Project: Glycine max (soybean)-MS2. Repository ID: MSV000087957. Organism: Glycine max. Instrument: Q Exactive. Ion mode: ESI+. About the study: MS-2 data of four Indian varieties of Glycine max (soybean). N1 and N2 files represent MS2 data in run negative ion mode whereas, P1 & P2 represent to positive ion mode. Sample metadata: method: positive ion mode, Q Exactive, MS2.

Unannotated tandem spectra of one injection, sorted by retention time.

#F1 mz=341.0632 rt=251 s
84.0450 (100%) | 85.0289 (13%) | 90.0555 (35%) | 102.0554 (8%) | 130.0500 (43%) | 141.0657 (8%) | 144.0657 (16%) | 151.0386 (12%) | 154.0498 (6%) | 181.0609 (32%) | 191.0488 (9%) | 197.0227 (7%) | 199.0711 (6%) | 207.0767 (12%) | 211.0301 (9%) | 215.0337 (33%) | 225.0371 (11%) | 225.0869 (31%) | 231.0431 (7%) | 233.0444 (15%) | 244.0355 (17%) | 249.0205 (7%) | 253.0405 (40%) | 253.0808 (12%) | 254.0413 (7%) | 263.0343 (8%) | 271.0922 (90%) | 272.0956 (13%) | 280.9945 (22%) | 281.0437 (24%) | 302.0802 (14%) | 308.0546 (11%) | 313.0150 (9%) | 315.0326 (13%) | 326.0652 (24%) | 327.0438 (7%).

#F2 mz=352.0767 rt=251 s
69.0341 (18%) | 73.0290 (41%) | 84.0448 (25%) | 85.0290 (31%) | 90.0553 (12%) | 91.0581 (5%) | 97.0291 (19%) | 127.0390 (24%) | 130.0500 (11%) | 136.0759 (6%) | 143.0105 (5%) | 144.0650 (6%) | 146.0227 (18%) | 155.0281 (31%) | 158.9963 (14%) | 161.0277 (10%) | 170.0334 (25%) | 170.9969 (6%) | 173.0280 (6%) | 177.0069 (6%) | 182.0332 (49%) | 190.1436 (6%) | 191.0385 (89%) | 200.0443 (67%) | 201.0081 (6%) | 212.0438 (6%) | 219.0171 (19%) | 221.0496 (6%) | 227.0492 (17%) | 238.1433 (5%) | 242.0544 (70%) | 261.0270 (23%) | 263.0596 (25%) | 272.0652 (100%) | 279.0393 (13%) | 321.0486 (6%).

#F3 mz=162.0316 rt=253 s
55.9350 (5%) | 56.9655 (22%) | 61.0292 (13%) | 62.9824 (7%) | 69.0341 (18%) | 72.0814 (100%) | 73.0290 (9%) | 73.0846 (10%) | 84.0812 (9%) | 84.9603 (12%) | 85.0289 (41%) | 89.1078 (12%) | 90.9481 (6%) | 91.0393 (6%) | 97.0288 (14%) | 98.9756 (6%) | 99.0034 (11%) | 99.0445 (5%) | 101.0599 (13%) | 103.0392 (9%) | 105.0701 (9%) | 114.9564 (6%) | 116.0473 (35%) | 117.0506 (6%) | 118.0653 (5%) | 126.1277 (10%) | 127.0392 (12%) | 131.0492 (12%) | 132.0810 (7%) | 133.1010 (8%) | 135.0805 (8%) | 139.0345 (57%) | 143.1541 (8%) | 146.0723 (5%) | 160.0365 (10%) | 160.1806 (15%).

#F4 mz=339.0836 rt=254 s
74.0066 (7%) | 84.0449 (99%) | 85.0288 (7%) | 90.0555 (37%) | 102.0553 (7%) | 130.0499 (42%) | 141.0656 (8%) | 144.0654 (18%) | 154.0495 (7%) | 181.0607 (28%) | 191.0484 (8%) | 197.0230 (9%) | 199.0712 (7%) | 207.0763 (14%) | 211.0298 (13%) | 215.0337 (36%) | 225.0368 (14%) | 225.0868 (28%) | 233.0448 (14%) | 243.1702 (8%) | 244.0351 (16%) | 249.0210 (9%) | 253.0403 (52%) | 253.0798 (13%) | 263.0338 (7%) | 271.0922 (100%) | 272.0957 (12%) | 280.9942 (23%) | 281.0437 (28%) | 286.0455 (10%) | 302.0803 (14%) | 308.0551 (11%) | 313.0161 (9%) | 315.0317 (17%) | 326.0656 (29%) | 327.0466 (9%).

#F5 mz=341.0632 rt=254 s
84.0450 (100%) | 85.0289 (12%) | 90.0555 (34%) | 102.0552 (8%) | 126.0548 (8%) | 130.0500 (41%) | 144.0654 (18%) | 151.0391 (16%) | 154.0500 (8%) | 180.0632 (6%) | 181.0607 (26%) | 191.0485 (8%) | 197.0234 (7%) | 207.0769 (12%) | 211.0287 (8%) | 215.0339 (39%) | 225.0369 (13%) | 225.0869 (31%) | 233.0443 (16%) | 244.0353 (15%) | 249.0207 (8%) | 253.0403 (39%) | 253.0804 (12%) | 254.0410 (7%) | 263.0336 (9%) | 271.0923 (97%) | 272.0954 (14%) | 280.9941 (22%) | 281.0439 (32%) | 286.0441 (7%) | 302.0811 (14%) | 308.0553 (11%) | 313.0157 (9%) | 315.0321 (15%) | 326.0656 (27%) | 327.0447 (7%).

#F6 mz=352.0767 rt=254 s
69.0342 (18%) | 73.0291 (37%) | 84.0450 (24%) | 85.0289 (39%) | 90.0555 (10%) | 97.0288 (11%) | 127.0392 (28%) | 130.0500 (14%) | 139.0152 (6%) | 144.0654 (5%) | 144.1380 (12%) | 146.0229 (17%) | 151.0391 (9%) | 155.0284 (29%) | 158.9968 (12%) | 161.0284 (18%) | 170.0338 (28%) | 170.9967 (10%) | 179.0392 (10%) | 182.0338 (57%) | 190.1439 (16%) | 191.0389 (100%) | 200.0442 (45%) | 209.0499 (11%) | 212.0444 (6%) | 219.0175 (14%) | 227.0500 (18%) | 231.0182 (12%) | 242.0545 (53%) | 261.0294 (19%) | 263.0591 (22%) | 272.0380 (5%) | 272.0651 (91%) | 279.0388 (12%) | 321.0496 (6%) | 350.1132 (5%).

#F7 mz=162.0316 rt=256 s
56.9655 (18%) | 61.0291 (13%) | 62.9825 (7%) | 69.0341 (19%) | 72.0814 (100%) | 72.9376 (6%) | 73.0291 (9%) | 73.0847 (9%) | 84.0815 (9%) | 84.9603 (11%) | 85.0290 (46%) | 89.1079 (12%) | 90.9481 (6%) | 97.0289 (14%) | 98.9758 (7%) | 99.0034 (12%) | 99.0446 (8%) | 101.0601 (7%) | 103.0396 (10%) | 105.0702 (9%) | 107.0495 (7%) | 114.9565 (5%) | 116.0475 (41%) | 117.0506 (7%) | 126.1278 (11%) | 127.0393 (13%) | 131.0493 (12%) | 132.0810 (8%) | 133.1015 (8%) | 135.0442 (5%) | 135.0805 (6%) | 139.0346 (64%) | 143.1544 (7%) | 146.0724 (6%) | 160.0370 (8%) | 160.1810 (15%).

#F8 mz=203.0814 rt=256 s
56.9655 (5%) | 57.0706 (7%) | 70.9810 (3%) | 84.0450 (4%) | 84.0812 (3%) | 85.0287 (3%) | 86.0970 (15%) | 87.0447 (4%) | 88.0398 (33%) | 88.9912 (4%) | 96.0446 (3%) | 98.0967 (6%) | 112.1125 (3%) | 114.0552 (5%) | 115.0388 (4%) | 126.0550 (3%) | 128.0707 (12%) | 130.0652 (4%) | 140.1068 (13%) | 143.0339 (9%) | 144.0659 (3%) | 144.1019 (21%) | 149.0233 (54%) | 156.1019 (4%) | 157.0760 (45%) | 158.0810 (5%) | 158.1175 (100%) | 159.1212 (4%) | 161.0960 (5%) | 173.1290 (3%) | 176.9808 (3%) | 178.9776 (3%) | 181.0085 (10%) | 185.0708 (3%) | 193.0024 (3%) | 203.0816 (47%).

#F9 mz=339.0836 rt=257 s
84.0449 (100%) | 85.0288 (8%) | 90.0555 (31%) | 102.0553 (8%) | 126.0551 (7%) | 130.0499 (39%) | 141.0660 (7%) | 144.0655 (19%) | 181.0607 (31%) | 191.0481 (8%) | 197.0232 (8%) | 203.0517 (6%) | 207.0762 (13%) | 211.0295 (11%) | 215.0337 (41%) | 225.0367 (14%) | 225.0865 (29%) | 233.0448 (15%) | 243.1700 (9%) | 244.0351 (18%) | 249.0217 (8%) | 253.0401 (49%) | 253.0801 (10%) | 270.1082 (6%) | 271.0922 (95%) | 272.0959 (10%) | 280.9938 (23%) | 281.0438 (27%) | 286.0449 (7%) | 297.0212 (7%) | 302.0807 (14%) | 308.0545 (9%) | 313.0164 (8%) | 315.0318 (13%) | 326.0657 (30%) | 327.0463 (9%).

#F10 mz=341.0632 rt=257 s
84.0450 (100%) | 85.0292 (10%) | 90.0554 (37%) | 130.0499 (45%) | 144.0655 (17%) | 151.0390 (25%) | 154.0494 (7%) | 159.0759 (7%) | 180.0637 (11%) | 181.0607 (27%) | 191.0483 (9%) | 197.0233 (7%) | 199.0705 (8%) | 207.0760 (13%) | 211.0297 (12%) | 215.0336 (39%) | 225.0368 (13%) | 225.0869 (30%) | 231.0434 (8%) | 233.0446 (14%) | 244.0349 (14%) | 249.0202 (9%) | 253.0404 (33%) | 253.0820 (12%) | 271.0923 (90%) | 272.0962 (13%) | 280.9948 (20%) | 281.0440 (31%) | 286.0445 (7%) | 302.0794 (18%) | 308.0545 (9%) | 313.0155 (8%) | 315.0331 (15%) | 326.0649 (26%) | 327.0506 (9%) | 339.1049 (9%).

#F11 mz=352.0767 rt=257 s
69.0340 (15%) | 70.0657 (5%) | 73.0291 (38%) | 84.0448 (19%) | 84.0815 (5%) | 85.0290 (41%) | 90.0553 (14%) | 91.0396 (6%) | 93.0372 (5%) | 97.0288 (13%) | 127.0391 (25%) | 130.0501 (15%) | 136.0757 (6%) | 139.0161 (6%) | 144.1381 (20%) | 146.0230 (19%) | 155.0284 (27%) | 158.9963 (14%) | 161.0283 (16%) | 170.0336 (25%) | 170.9966 (6%) | 182.0334 (61%) | 189.0069 (11%) | 190.1438 (27%) | 191.0387 (100%) | 200.0444 (63%) | 212.0447 (12%) | 219.0181 (17%) | 227.0485 (23%) | 238.1428 (6%) | 242.0545 (73%) | 261.0287 (18%) | 263.0592 (23%) | 272.0652 (90%) | 279.0391 (13%) | 321.0496 (11%).

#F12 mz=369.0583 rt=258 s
53.9431 (9%) | 60.0564 (9%) | 70.0657 (78%) | 72.0807 (11%) | 73.0287 (16%) | 84.0446 (45%) | 84.0811 (43%) | 85.0286 (22%) | 90.0552 (12%) | 99.0266 (22%) | 112.0869 (41%) | 127.0867 (24%) | 147.1023 (10%) | 151.0386 (54%) | 155.0808 (13%) | 157.1079 (45%) | 171.0477 (22%) | 185.0422 (12%) | 186.0453 (13%) | 188.0718 (20%) | 193.0327 (18%) | 203.0526 (55%) | 205.0572 (54%) | 206.0445 (65%) | 206.0839 (56%) | 213.1236 (100%) | 223.0379 (20%) | 236.9921 (15%) | 245.0185 (14%) | 254.1601 (49%) | 255.0030 (20%) | 335.6648 (12%) | 341.2127 (11%) | 352.1977 (19%) | 352.8708 (16%) | 367.1108 (40%).

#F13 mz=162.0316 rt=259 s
55.9350 (5%) | 56.9655 (18%) | 61.0291 (8%) | 62.9822 (6%) | 69.0342 (18%) | 72.0814 (100%) | 72.9376 (6%) | 73.0290 (8%) | 73.0846 (7%) | 84.0813 (7%) | 84.9602 (14%) | 85.0289 (42%) | 89.1078 (13%) | 90.9479 (5%) | 97.0289 (11%) | 99.0033 (8%) | 99.0446 (7%) | 103.0393 (11%) | 105.0700 (7%) | 107.0493 (6%) | 113.0233 (5%) | 114.9564 (6%) | 116.0473 (38%) | 117.0507 (6%) | 121.0283 (6%) | 122.0195 (6%) | 126.1278 (10%) | 127.0390 (12%) | 131.0491 (9%) | 133.1014 (8%) | 135.0440 (10%) | 135.0805 (10%) | 139.0345 (55%) | 143.1541 (8%) | 160.0366 (9%) | 160.1808 (17%).

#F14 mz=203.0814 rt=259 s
56.9655 (6%) | 57.0706 (6%) | 60.0449 (3%) | 70.9809 (3%) | 84.0449 (5%) | 84.0812 (3%) | 85.0288 (3%) | 86.0969 (51%) | 87.0446 (5%) | 87.1003 (3%) | 88.0398 (30%) | 88.9913 (4%) | 96.0447 (3%) | 98.0968 (5%) | 112.1122 (3%) | 114.0553 (6%) | 115.0390 (3%) | 126.0550 (4%) | 128.0707 (9%) | 130.0650 (5%) | 138.0549 (3%) | 140.1068 (11%) | 143.0338 (11%) | 144.1018 (22%) | 149.0233 (64%) | 157.0760 (55%) | 158.0603 (3%) | 158.0805 (6%) | 158.1175 (100%) | 159.1208 (4%) | 161.0959 (6%) | 176.9806 (3%) | 178.9773 (4%) | 179.0132 (3%) | 181.0088 (13%) | 203.0815 (57%).

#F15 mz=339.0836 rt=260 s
70.0656 (6%) | 84.0449 (100%) | 85.0288 (10%) | 90.0555 (34%) | 102.0552 (7%) | 130.0500 (45%) | 141.0655 (9%) | 144.0655 (20%) | 154.0493 (7%) | 181.0607 (33%) | 191.0485 (9%) | 197.0231 (8%) | 207.0752 (13%) | 211.0296 (14%) | 215.0338 (38%) | 225.0367 (14%) | 225.0869 (32%) | 231.0430 (8%) | 233.0443 (16%) | 243.1697 (15%) | 244.0343 (14%) | 249.0212 (9%) | 253.0402 (49%) | 253.0805 (11%) | 263.0345 (6%) | 271.0922 (98%) | 272.0956 (12%) | 280.9943 (22%) | 281.0436 (25%) | 286.0451 (9%) | 302.0798 (13%) | 308.0551 (11%) | 313.0161 (8%) | 315.0320 (16%) | 326.0653 (30%) | 327.0501 (10%).

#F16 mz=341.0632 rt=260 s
84.0449 (100%) | 85.0289 (16%) | 85.0481 (8%) | 90.0554 (34%) | 122.0712 (8%) | 126.0548 (7%) | 130.0498 (41%) | 141.0655 (9%) | 144.0655 (18%) | 151.0390 (29%) | 154.0495 (9%) | 180.0629 (17%) | 181.0608 (29%) | 191.0484 (11%) | 197.0237 (9%) | 202.0526 (8%) | 207.0757 (13%) | 211.0292 (12%) | 215.0339 (38%) | 225.0360 (14%) | 225.0868 (30%) | 233.0445 (18%) | 244.0355 (15%) | 253.0400 (55%) | 253.0823 (8%) | 271.0920 (87%) | 272.0949 (13%) | 280.9940 (23%) | 281.0437 (26%) | 286.0456 (8%) | 297.0209 (7%) | 302.0818 (12%) | 308.0551 (8%) | 315.0333 (17%) | 326.0657 (28%) | 339.1049 (9%).

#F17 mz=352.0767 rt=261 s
69.0341 (21%) | 70.0658 (5%) | 73.0290 (44%) | 84.0450 (20%) | 84.0815 (7%) | 85.0290 (39%) | 90.0554 (6%) | 91.0394 (11%) | 97.0290 (15%) | 127.0392 (27%) | 130.0497 (11%) | 136.0761 (5%) | 144.1384 (16%) | 145.0495 (5%) | 146.0228 (13%) | 151.0392 (11%) | 155.0284 (24%) | 158.9969 (11%) | 161.0280 (13%) | 170.0338 (26%) | 182.0335 (59%) | 189.0070 (7%) | 190.1440 (29%) | 191.0386 (100%) | 200.0440 (57%) | 209.0494 (5%) | 212.0443 (5%) | 219.0177 (13%) | 227.0493 (19%) | 238.1428 (6%) | 242.0546 (67%) | 261.0286 (23%) | 263.0601 (21%) | 272.0649 (89%) | 279.0392 (6%) | 321.0484 (15%).

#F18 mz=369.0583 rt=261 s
70.0657 (100%) | 84.0447 (27%) | 84.0812 (25%) | 84.9601 (15%) | 85.0286 (23%) | 99.0266 (14%) | 112.0870 (22%) | 125.0795 (11%) | 127.0392 (18%) | 127.0865 (53%) | 130.0497 (13%) | 151.0388 (17%) | 155.0814 (15%) | 157.1080 (53%) | 185.0407 (20%) | 186.0458 (14%) | 188.0707 (15%) | 203.0517 (16%) | 205.0582 (20%) | 206.0446 (58%) | 207.0678 (13%) | 213.1224 (95%) | 223.0383 (13%) | 226.0813 (13%) | 227.0089 (26%) | 236.9935 (72%) | 245.0189 (24%) | 254.1614 (18%) | 255.0040 (66%) | 294.9843 (12%) | 328.8373 (11%) | 352.1972 (23%) | 352.8702 (20%) | 367.1094 (23%).

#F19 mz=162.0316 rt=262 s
55.9350 (7%) | 56.9655 (19%) | 61.0291 (13%) | 62.9825 (10%) | 69.0342 (20%) | 72.0814 (100%) | 73.0289 (8%) | 73.0846 (7%) | 84.0812 (9%) | 84.9603 (14%) | 85.0289 (44%) | 89.1081 (12%) | 90.9479 (7%) | 97.0078 (7%) | 97.0289 (14%) | 99.0035 (15%) | 99.0445 (10%) | 103.0394 (7%) | 105.0704 (13%) | 107.0493 (7%) | 113.0237 (7%) | 116.0473 (49%) | 117.0507 (6%) | 122.0195 (8%) | 126.1275 (12%) | 127.0391 (13%) | 131.0491 (9%) | 132.0808 (7%) | 133.1014 (11%) | 135.0443 (12%) | 135.0806 (8%) | 139.0345 (95%) | 143.1544 (8%) | 145.0286 (8%) | 160.0370 (8%) | 160.1808 (16%).

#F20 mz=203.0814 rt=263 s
56.9656 (13%) | 57.0707 (9%) | 60.0452 (6%) | 70.0656 (5%) | 70.9810 (5%) | 84.0449 (7%) | 85.0288 (4%) | 86.0970 (99%) | 87.0444 (7%) | 87.1003 (6%) | 88.0399 (24%) | 88.9915 (7%) | 96.0447 (5%) | 98.0968 (4%) | 112.1121 (4%) | 114.0551 (8%) | 115.0392 (6%) | 126.0553 (6%) | 128.0709 (9%) | 130.0654 (9%) | 140.1072 (9%) | 143.0341 (14%) | 144.0655 (4%) | 144.1021 (16%) | 149.0234 (83%) | 156.1015 (5%) | 157.0761 (98%) | 158.0801 (10%) | 158.1176 (78%) | 161.0959 (8%) | 162.0548 (4%) | 178.9776 (4%) | 179.0124 (5%) | 181.0087 (22%) | 193.0031 (6%) | 203.0816 (100%).

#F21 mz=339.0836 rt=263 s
70.0658 (4%) | 84.0450 (100%) | 85.0289 (11%) | 90.0556 (30%) | 102.0551 (8%) | 130.0501 (37%) | 144.0657 (18%) | 154.0500 (5%) | 181.0610 (29%) | 197.0232 (8%) | 199.0717 (4%) | 203.0522 (4%) | 207.0763 (7%) | 211.0294 (9%) | 215.0338 (35%) | 225.0357 (10%) | 225.0869 (29%) | 231.0437 (8%) | 233.0453 (14%) | 243.1709 (15%) | 244.0352 (13%) | 249.0214 (4%) | 253.0406 (39%) | 253.0803 (13%) | 271.0923 (94%) | 272.0960 (11%) | 280.9937 (17%) | 281.0437 (27%) | 286.0461 (9%) | 299.0028 (4%) | 302.0796 (11%) | 308.0544 (10%) | 313.0155 (8%) | 315.0311 (11%) | 320.8975 (4%) | 326.0650 (33%).

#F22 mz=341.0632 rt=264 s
70.0658 (10%) | 84.0450 (100%) | 84.0812 (4%) | 85.0288 (15%) | 90.0555 (31%) | 102.0555 (7%) | 130.0502 (36%) | 144.0656 (18%) | 151.0393 (17%) | 154.0497 (8%) | 180.0630 (16%) | 181.0610 (24%) | 191.0484 (8%) | 197.0238 (8%) | 202.0530 (8%) | 207.0765 (15%) | 215.0340 (33%) | 225.0365 (9%) | 225.0870 (26%) | 231.0431 (8%) | 233.0443 (12%) | 243.9695 (4%) | 244.0352 (9%) | 253.0404 (39%) | 253.0821 (10%) | 271.0924 (80%) | 272.0955 (11%) | 280.9939 (19%) | 281.0437 (20%) | 286.0456 (8%) | 302.0794 (11%) | 308.0541 (7%) | 313.0166 (8%) | 315.0324 (12%) | 326.0652 (24%) | 339.1042 (8%).

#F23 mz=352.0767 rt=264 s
61.0292 (5%) | 69.0340 (16%) | 70.0657 (5%) | 73.0290 (42%) | 84.0449 (12%) | 84.0813 (6%) | 85.0291 (34%) | 90.0555 (11%) | 91.0394 (5%) | 97.0287 (18%) | 127.0393 (18%) | 130.0500 (5%) | 139.0154 (6%) | 144.1382 (17%) | 146.0229 (17%) | 155.0287 (21%) | 158.9965 (10%) | 161.0279 (9%) | 170.0339 (25%) | 170.9960 (5%) | 179.0387 (5%) | 182.0332 (55%) | 189.0071 (6%) | 190.1441 (25%) | 191.0385 (99%) | 200.0441 (50%) | 213.1236 (6%) | 219.0175 (14%) | 227.0489 (11%) | 231.0185 (10%) | 242.0546 (68%) | 261.0282 (18%) | 263.0602 (26%) | 272.0652 (100%) | 279.0393 (5%) | 321.0509 (6%).

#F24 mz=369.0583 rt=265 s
70.0659 (100%) | 73.0289 (12%) | 84.0450 (22%) | 84.0812 (46%) | 84.9602 (16%) | 85.0291 (22%) | 86.0971 (14%) | 95.0230 (12%) | 98.0610 (13%) | 99.0266 (15%) | 102.0555 (16%) | 110.0720 (21%) | 112.0872 (54%) | 116.0707 (15%) | 126.0546 (13%) | 127.0867 (47%) | 136.0760 (21%) | 155.0815 (22%) | 157.1086 (47%) | 185.0421 (19%) | 187.9007 (12%) | 188.0711 (17%) | 193.0318 (17%) | 203.0524 (25%) | 204.0575 (14%) | 205.0581 (23%) | 206.0448 (59%) | 213.1227 (100%) | 227.0083 (14%) | 236.9926 (92%) | 245.0201 (27%) | 254.1606 (18%) | 255.0038 (77%) | 352.1987 (20%) | 352.8709 (16%) | 367.1101 (24%).

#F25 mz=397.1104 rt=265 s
70.0656 (44%) | 72.0813 (7%) | 84.0449 (16%) | 85.0287 (10%) | 90.0554 (11%) | 97.0287 (11%) | 126.0552 (8%) | 130.0492 (9%) | 136.0619 (14%) | 136.0755 (78%) | 144.0653 (10%) | 148.0424 (8%) | 157.0971 (48%) | 158.0270 (9%) | 166.0714 (9%) | 176.0370 (9%) | 185.0927 (11%) | 193.0646 (10%) | 213.1232 (17%) | 221.2673 (7%) | 233.0255 (31%) | 235.0578 (100%) | 236.0597 (12%) | 249.0361 (13%) | 249.0619 (9%) | 250.0930 (11%) | 271.0908 (7%) | 332.7916 (7%) | 381.1160 (67%) | 397.1113 (12%).

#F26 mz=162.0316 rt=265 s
56.9655 (19%) | 61.0291 (9%) | 62.9825 (9%) | 69.0342 (18%) | 72.0814 (100%) | 73.0291 (8%) | 73.0847 (7%) | 84.0811 (11%) | 84.9604 (13%) | 85.0290 (43%) | 89.1078 (12%) | 90.9482 (8%) | 91.0395 (7%) | 97.0080 (6%) | 97.0287 (13%) | 98.9758 (6%) | 99.0034 (17%) | 105.0702 (10%) | 107.0494 (7%) | 113.0238 (6%) | 116.0168 (6%) | 116.0474 (44%) | 117.0339 (12%) | 123.0806 (6%) | 126.1281 (11%) | 127.0393 (9%) | 131.0493 (7%) | 132.0810 (8%) | 133.1013 (10%) | 135.0442 (57%) | 135.0807 (7%) | 139.0346 (77%) | 143.1547 (9%) | 145.0284 (38%) | 160.0372 (8%) | 160.1808 (16%).

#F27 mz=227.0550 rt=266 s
55.0185 (21%) | 59.0317 (17%) | 61.0110 (20%) | 67.0548 (14%) | 69.0705 (25%) | 70.0657 (40%) | 72.0815 (20%) | 73.0474 (24%) | 75.0267 (24%) | 77.0424 (71%) | 79.0216 (24%) | 83.0860 (14%) | 84.0450 (29%) | 84.0813 (30%) | 85.0286 (14%) | 91.0580 (74%) | 93.0374 (66%) | 105.0734 (21%) | 110.0601 (15%) | 111.0443 (13%) | 121.0285 (14%) | 142.0863 (77%) | 174.9855 (13%) | 176.9800 (31%) | 185.9283 (19%) | 186.9648 (17%) | 198.9849 (14%) | 200.0558 (17%) | 200.9806 (19%) | 203.9386 (100%) | 208.0966 (18%) | 208.9439 (39%) | 209.1290 (27%) | 210.0401 (19%) | 211.1439 (53%) | 220.9063 (17%).

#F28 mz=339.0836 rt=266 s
70.0657 (11%) | 84.0450 (93%) | 90.0555 (27%) | 102.0552 (7%) | 130.0501 (41%) | 144.0658 (18%) | 153.0655 (7%) | 154.0508 (6%) | 175.1188 (7%) | 181.0608 (26%) | 191.0484 (13%) | 197.0229 (7%) | 207.0763 (11%) | 211.0297 (10%) | 215.0337 (34%) | 225.0364 (14%) | 225.0867 (24%) | 233.0454 (13%) | 243.1705 (12%) | 244.0349 (16%) | 249.0216 (8%) | 253.0405 (43%) | 253.0817 (9%) | 271.0924 (100%) | 272.0949 (10%) | 277.0395 (8%) | 280.9941 (26%) | 281.0438 (27%) | 286.0440 (8%) | 302.0804 (12%) | 308.0558 (7%) | 313.0158 (9%) | 315.0318 (11%) | 320.9884 (6%) | 326.0653 (26%) | 327.0494 (10%).

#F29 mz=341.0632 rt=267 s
70.0657 (10%) | 84.0449 (100%) | 84.0811 (9%) | 85.0291 (13%) | 90.0555 (35%) | 102.0551 (7%) | 126.0549 (8%) | 130.0499 (46%) | 144.0656 (17%) | 151.0386 (10%) | 180.0629 (8%) | 181.0606 (28%) | 191.0486 (11%) | 197.0232 (7%) | 207.0764 (11%) | 211.0289 (12%) | 215.0338 (28%) | 225.0351 (9%) | 225.0863 (29%) | 231.0431 (9%) | 233.0444 (17%) | 244.0349 (13%) | 249.0212 (8%) | 253.0406 (31%) | 253.0816 (11%) | 271.0922 (89%) | 272.0957 (12%) | 280.9948 (22%) | 281.0445 (28%) | 297.0187 (5%) | 302.0790 (15%) | 308.0553 (8%) | 313.0159 (7%) | 315.0305 (16%) | 326.0663 (27%) | 339.1050 (9%).

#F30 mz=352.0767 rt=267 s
69.0341 (15%) | 70.0657 (6%) | 73.0290 (36%) | 84.0450 (6%) | 84.0815 (5%) | 85.0289 (36%) | 90.0553 (5%) | 91.0393 (10%) | 91.0580 (5%) | 93.0370 (5%) | 97.0290 (17%) | 110.0717 (6%) | 127.0388 (28%) | 146.0230 (19%) | 155.0282 (24%) | 158.9962 (6%) | 161.0281 (13%) | 164.0335 (5%) | 170.0332 (26%) | 173.0277 (5%) | 182.0334 (50%) | 189.0076 (9%) | 190.1435 (10%) | 191.0387 (100%) | 200.0444 (46%) | 201.0068 (6%) | 219.0171 (13%) | 227.0495 (14%) | 231.0177 (5%) | 242.0545 (55%) | 261.0274 (18%) | 263.0610 (19%) | 272.0649 (94%) | 279.0378 (10%) | 291.0381 (6%) | 321.0495 (11%).
